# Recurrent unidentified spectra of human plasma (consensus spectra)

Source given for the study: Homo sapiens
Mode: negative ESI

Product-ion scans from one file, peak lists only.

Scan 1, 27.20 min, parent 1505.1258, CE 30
78.9588 13
168.0429 58
255.2328 22
279.2327 70
281.2483 14
303.2328 45
304.2360 9
329.2489 11
687.5436 100
688.5478 25

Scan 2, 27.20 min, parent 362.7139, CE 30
118.9918 2
126.9044 28
168.9888 4
255.2326 4
362.7139 100

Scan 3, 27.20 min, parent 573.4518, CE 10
572.4372 3
573.4508 100

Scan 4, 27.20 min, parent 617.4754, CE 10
238.0764 1
617.4749 100

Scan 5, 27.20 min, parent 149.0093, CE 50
59.9669 15
74.9906 48
79.9572 15
93.0011 100
136.9729 6
149.0093 9

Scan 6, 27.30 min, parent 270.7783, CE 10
126.9044 1
270.7770 100

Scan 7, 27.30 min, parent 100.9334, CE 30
83.9307 32
100.9333 100

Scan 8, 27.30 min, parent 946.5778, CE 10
112.9849 100

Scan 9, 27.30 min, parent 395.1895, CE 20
96.9601 2
330.9791 1
395.1891 100

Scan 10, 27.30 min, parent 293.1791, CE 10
133.0768 1
293.1781 100

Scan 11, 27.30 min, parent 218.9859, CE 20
159.0228 2
196.9838 1
218.9858 100

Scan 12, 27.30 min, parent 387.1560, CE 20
386.2369 1
387.1557 100
387.2903 1
387.3267 1
387.3627 2

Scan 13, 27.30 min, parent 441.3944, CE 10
441.3601 1
441.3939 100

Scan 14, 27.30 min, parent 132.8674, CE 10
132.0448 1
132.8673 100
133.0500 2
133.0653 2

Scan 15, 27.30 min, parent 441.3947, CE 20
441.3601 1
441.3942 100

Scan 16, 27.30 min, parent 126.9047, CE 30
126.9047 100

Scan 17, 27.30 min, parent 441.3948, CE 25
281.2484 1
441.3943 100

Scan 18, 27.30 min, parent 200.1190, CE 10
200.1189 100

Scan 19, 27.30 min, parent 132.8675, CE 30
115.9202 1
132.8675 100

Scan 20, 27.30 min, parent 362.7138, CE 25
65.0024 1
118.9917 1
126.9043 11
168.9887 3
235.8969 1
255.2325 2
318.9794 1
362.7138 100

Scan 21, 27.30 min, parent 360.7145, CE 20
126.9049 3
196.0739 5
235.1338 3
248.1053 4
251.1287 5
265.1443 36
292.1315 4
317.1756 11
343.1911 10
360.7142 100

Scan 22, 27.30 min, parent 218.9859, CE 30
79.9569 1
125.0601 2
132.9899 1
133.0653 1
147.0807 1
159.0226 3
198.9816 2
218.9858 100

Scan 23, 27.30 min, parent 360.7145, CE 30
126.9044 27
360.7141 100

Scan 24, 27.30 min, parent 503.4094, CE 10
279.2320 1
503.4089 100

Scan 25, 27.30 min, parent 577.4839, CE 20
297.0383 1
297.2434 1
577.4831 100

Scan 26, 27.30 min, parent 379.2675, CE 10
93.0450 5
146.0712 14
174.1022 3
199.0974 13
200.1180 4
227.1287 13
311.1675 28
333.2613 44
334.8368 6
379.2641 100

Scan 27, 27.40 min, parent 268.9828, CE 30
62.9643 15
118.9927 100
126.9051 38
161.1080 4
268.9827 19

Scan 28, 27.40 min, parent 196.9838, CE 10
130.9921 2
196.9838 100

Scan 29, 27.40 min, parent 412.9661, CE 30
118.9925 15
168.9892 100
218.9860 21
368.9762 4

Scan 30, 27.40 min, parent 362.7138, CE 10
318.9793 8
362.7138 100

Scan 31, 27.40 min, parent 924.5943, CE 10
112.9849 100

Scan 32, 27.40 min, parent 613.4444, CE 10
612.4861 1
613.4442 100
613.5034 17

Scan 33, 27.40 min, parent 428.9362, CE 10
84.9901 34
134.9865 13
184.9831 25
234.9803 91
284.9771 71
361.2008 32
428.9349 100

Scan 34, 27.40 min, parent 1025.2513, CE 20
91.0223 35
149.0097 7
165.0410 100
223.0285 30
239.0598 35
297.0472 7
313.0784 5

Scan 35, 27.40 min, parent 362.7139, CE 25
126.9046 5
168.9886 3
196.0739 6
227.2011 6
247.1334 3
249.1086 2
255.2323 2
265.1442 11
318.1789 8
362.7138 100

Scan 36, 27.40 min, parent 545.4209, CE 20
527.4095 1
545.4199 100

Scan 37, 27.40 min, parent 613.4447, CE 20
368.9758 2
480.2965 1
482.2925 2
613.4444 100

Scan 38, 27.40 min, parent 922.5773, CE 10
112.9853 100

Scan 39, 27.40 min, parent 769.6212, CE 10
279.2323 1
281.2476 1
769.6210 100

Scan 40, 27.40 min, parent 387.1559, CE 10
387.1556 100
387.2897 1
387.3264 1
387.3624 1

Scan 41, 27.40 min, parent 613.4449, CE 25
168.9894 1
368.9763 1
480.2965 3
481.2981 1
482.2926 5
538.4931 1
613.4443 100

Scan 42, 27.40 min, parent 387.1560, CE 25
386.2373 1
387.1557 100
387.3268 1
387.3626 2

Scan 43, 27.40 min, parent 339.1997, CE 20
295.2639 2
321.1928 1
339.1996 100

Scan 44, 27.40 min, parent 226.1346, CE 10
225.0245 2
225.0582 1
225.0696 1
225.1134 1
225.2222 1
226.0252 1
226.1345 100

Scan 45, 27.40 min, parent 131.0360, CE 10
130.0282 4
130.0870 1
130.9923 1
131.0360 100
131.0609 1

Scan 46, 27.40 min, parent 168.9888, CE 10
168.0286 2
168.0654 1
168.9887 100
169.0140 1
169.0496 1
169.0859 1

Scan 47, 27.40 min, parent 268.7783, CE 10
118.9920 1
126.9044 1
246.9803 1
268.7782 100

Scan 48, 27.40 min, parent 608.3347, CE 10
327.2324 1
608.3346 100

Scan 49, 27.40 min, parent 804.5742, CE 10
255.2329 5
281.2477 9
282.2516 8
745.5559 11
746.5594 100
747.5625 42
758.5314 16

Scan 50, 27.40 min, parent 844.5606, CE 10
112.9848 3
303.2319 3
784.5434 5
792.5514 4
793.5556 4
794.5681 65
795.5697 19
795.6390 4
844.5602 100

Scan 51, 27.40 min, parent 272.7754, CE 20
126.9048 19
272.7753 100

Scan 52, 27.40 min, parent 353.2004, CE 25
96.9605 2
353.1995 100

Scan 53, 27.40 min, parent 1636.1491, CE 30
168.0429 12
255.2328 43
279.2328 100
281.2486 14
283.2427 19
283.2637 45
301.2168 15
303.2332 14
305.2484 30
327.2328 43

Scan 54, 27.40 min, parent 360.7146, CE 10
360.2209 1
360.7141 100
361.1671 1

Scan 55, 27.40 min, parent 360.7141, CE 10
265.1438 2
317.1749 1
360.7138 100

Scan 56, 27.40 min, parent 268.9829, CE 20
118.9927 37
126.9050 7
161.1081 3
268.9829 100

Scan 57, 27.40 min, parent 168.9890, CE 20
78.9586 3
97.0653 1
125.0238 2
125.9619 1
148.0217 2
150.0083 1
151.0052 2
153.0060 1
166.0120 1
168.9890 100

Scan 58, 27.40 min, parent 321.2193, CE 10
320.1573 1
320.9620 3
321.2195 100
321.3142 1

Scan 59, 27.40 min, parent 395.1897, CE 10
330.9794 1
395.1892 100

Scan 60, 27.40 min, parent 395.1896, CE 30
96.9604 29
395.1892 100

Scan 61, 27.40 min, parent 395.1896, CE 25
96.9604 8
395.1891 100

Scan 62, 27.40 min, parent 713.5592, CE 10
713.5588 100

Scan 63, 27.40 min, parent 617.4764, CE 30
78.9597 1
152.9963 1
224.0621 3
238.0780 17
239.0860 2
281.2487 1
313.2385 4
335.2205 7
617.4756 100

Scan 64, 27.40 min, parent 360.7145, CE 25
126.9044 9
360.7141 100

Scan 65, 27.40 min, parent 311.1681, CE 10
311.1679 100
311.2218 3

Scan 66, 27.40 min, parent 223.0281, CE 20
96.9598 1
178.9482 1
223.0281 100

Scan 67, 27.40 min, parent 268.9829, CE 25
62.9643 10
118.9927 100
126.9052 21
161.1081 5
268.9830 59

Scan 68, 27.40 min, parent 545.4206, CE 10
544.4063 2
545.4197 100
545.4561 1

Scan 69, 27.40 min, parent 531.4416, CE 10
530.4284 4
531.3658 1
531.4043 8
531.4414 100

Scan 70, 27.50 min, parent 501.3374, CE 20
500.3823 1
501.3370 100
501.3910 3

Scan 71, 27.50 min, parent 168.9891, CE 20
93.0010 4
148.0216 2
150.0081 32
150.9885 12
151.0061 32
151.9875 8
152.0043 12
152.9854 7
153.0023 5
168.9890 100

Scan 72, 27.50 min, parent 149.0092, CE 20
74.9906 1
93.0012 2
149.0092 100

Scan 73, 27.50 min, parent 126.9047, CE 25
126.9047 100

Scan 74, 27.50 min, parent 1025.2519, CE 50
59.9674 5
74.9911 13
91.0223 55
93.0016 19
96.9603 10
149.0097 100
165.0410 58
223.0285 94
224.0283 4

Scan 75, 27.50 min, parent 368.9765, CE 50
118.9926 100
168.9893 34

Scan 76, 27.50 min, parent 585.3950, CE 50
163.1131 10
338.1887 6
352.2044 4
353.2119 4
381.2798 6
409.2745 100
410.2780 14
421.2749 8

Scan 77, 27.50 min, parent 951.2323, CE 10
91.0218 17
165.0405 100
223.0280 9
239.0593 73
240.0595 4
297.0468 9
313.0781 84
314.0787 8

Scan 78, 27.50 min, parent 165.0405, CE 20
93.0011 5
149.0092 100
165.0406 28

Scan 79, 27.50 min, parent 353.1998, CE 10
353.1994 100

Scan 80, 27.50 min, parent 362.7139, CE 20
126.9044 2
168.9887 2
196.0732 2
227.2013 3
265.1442 7
318.1790 4
318.9796 4
362.7139 100

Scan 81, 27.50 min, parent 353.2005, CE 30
96.9603 8
353.1998 100

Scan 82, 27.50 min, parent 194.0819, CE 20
130.9922 3
150.0556 1
179.0580 1
194.0819 100

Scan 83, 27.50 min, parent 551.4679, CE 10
550.4559 6
551.4674 100

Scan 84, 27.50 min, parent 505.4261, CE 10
504.4123 2
505.2805 1
505.3363 3
505.3882 15
505.4254 100

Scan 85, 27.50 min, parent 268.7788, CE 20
118.9925 6
126.9049 20
224.8957 1
268.7786 100

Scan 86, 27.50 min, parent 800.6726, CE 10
168.0424 1
800.6724 100

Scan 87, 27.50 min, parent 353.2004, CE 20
353.1996 100

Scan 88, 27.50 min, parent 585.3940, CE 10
538.5159 3
585.3937 100

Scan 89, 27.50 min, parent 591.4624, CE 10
590.4473 1
591.4616 100

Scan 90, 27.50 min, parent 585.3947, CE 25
368.9760 3
409.2441 3
409.2747 43
410.2780 5
421.2740 6
538.5160 6
539.5223 4
585.3947 100

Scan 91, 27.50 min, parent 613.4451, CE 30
222.0880 1
297.2436 1
480.2975 3
481.2986 3
482.2926 8
538.4934 1
594.3842 1
595.4940 1
613.4450 100

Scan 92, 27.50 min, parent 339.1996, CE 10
339.1996 100
339.3262 1

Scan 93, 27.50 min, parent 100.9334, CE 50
83.9306 100
100.9333 7

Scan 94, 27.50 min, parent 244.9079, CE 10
180.9891 1
244.9078 100

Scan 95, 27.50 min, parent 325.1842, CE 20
324.9725 2
325.1839 100
325.2728 1

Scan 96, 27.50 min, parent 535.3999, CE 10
368.9361 1
535.3992 100

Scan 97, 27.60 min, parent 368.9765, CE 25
118.9927 10
168.9894 100
218.9862 19
368.9763 29

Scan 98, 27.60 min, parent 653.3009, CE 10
652.6258 1
653.3002 100

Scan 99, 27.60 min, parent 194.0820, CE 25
79.9568 1
130.9922 2
150.0554 1
179.0584 3
194.0819 100

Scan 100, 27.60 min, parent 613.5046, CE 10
368.9755 1
412.9656 1
613.5030 100
